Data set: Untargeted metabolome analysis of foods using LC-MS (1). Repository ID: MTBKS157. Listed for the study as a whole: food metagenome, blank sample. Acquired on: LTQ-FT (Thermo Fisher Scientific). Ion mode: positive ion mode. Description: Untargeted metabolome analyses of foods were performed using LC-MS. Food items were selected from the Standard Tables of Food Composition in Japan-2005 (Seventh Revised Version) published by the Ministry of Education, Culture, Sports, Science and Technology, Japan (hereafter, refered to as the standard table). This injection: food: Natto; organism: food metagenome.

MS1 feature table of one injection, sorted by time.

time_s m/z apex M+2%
1806 273.140 2.7e5 -
1806 263.142 2.4e5 -
1806 294.145 2.3e5 -
1806 804.389 2.3e5 -
1806 586.283 1.9e5 -
1807 690.525 3.6e5 -
1807 405.234 3.5e5 -
1807 359.265 2.0e5 -
1810 336.155 6.0e5 -
1810 1026.549 3.5e5 23
1810 613.839 2.7e5 -
1810 294.145 2.4e5 -
1811 490.241 7.7e5 -
1811 466.217 4.8e5 -
1811 469.285 4.2e5 -
1811 430.266 3.4e5 -
1811 480.245 3.1e5 -
1811 694.334 2.7e5 -
1811 644.279 2.6e5 -
1811 931.429 1.9e5 -
1813 565.262 6.0e5 -
1813 715.326 3.8e5 -
1813 690.545 3.4e5 -
1813 789.190 2.5e5 -
1813 769.354 2.2e5 -
1814 698.308 3.5e5 -
1814 613.825 3.1e5 -
1814 552.445 2.0e5 -
1814 591.262 2.0e5 -
1815 480.245 2.2e5 -
1815 302.171 2.0e5 -
1815 662.336 1.9e5 -
1818 769.380 4.8e5 -
1818 890.424 3.4e5 -
1818 769.445 3.1e5 -
1818 394.589 2.1e5 -
1818 604.283 2.1e5 -
1818 361.208 2.0e5 -
1819 561.288 2.8e5 -
1819 552.421 2.6e5 -
1819 609.372 2.1e5 -
1819 424.942 2.1e5 -
1821 723.839 4.1e5 -
1821 690.522 3.8e5 -
1821 613.799 3.7e5 -
1821 789.162 2.9e5 -
1821 305.189 2.2e5 -
1821 389.239 1.9e5 -
1822 331.197 2.0e5 -
1823 462.219 7.8e5 -
1823 263.142 3.9e5 -
1823 385.710 2.6e5 -
1823 351.201 2.0e5 -
1825 295.165 5.7e5 -
1825 302.207 2.6e5 -
1825 557.293 2.3e5 -
1825 316.174 2.2e5 -
1826 631.341 3.1e5 -
1827 713.326 3.1e5 -
1829 332.218 4.0e5 -
1829 666.855 1.9e5 -
1830 613.808 3.5e5 -
1830 690.531 3.5e5 -
1830 789.172 2.6e5 -
1830 424.948 2.0e5 -
1830 479.250 2.0e5 -
1830 394.593 1.9e5 -
1831 486.256 4.5e5 -
1831 750.379 2.7e5 -
1831 472.240 2.1e5 -
1833 318.166 6.6e5 -
1833 531.278 4.0e5 -
1833 223.108 4.0e5 -
1833 517.298 1.9e5 -
1834 613.835 3.1e5 -
1834 316.174 2.1e5 -
1835 460.240 2.3e5 -
1835 552.443 2.0e5 -
1837 294.145 5.0e5 -
1837 522.292 2.1e5 -
1838 360.213 4.3e5 -
1838 763.330 2.3e5 -
1839 837.411 2.8e5 -
1839 391.695 2.8e5 -
1841 491.782 2.3e5 -
1842 613.841 2.5e5 -
1843 407.192 4.0e5 -
1843 1381.024 2.0e5 -
1845 231.170 7.6e5 -
1845 513.303 2.2e5 -
1846 288.192 3.6e5 -
1847 553.335 6.6e5 -
1847 587.820 3.1e5 -
1847 392.216 2.7e5 -
1847 771.316 2.6e5 -
1847 552.441 2.2e5 -
1847 345.213 2.0e5 -
1849 302.207 7.7e5 -
1849 613.821 3.3e5 -
1849 690.545 3.3e5 -
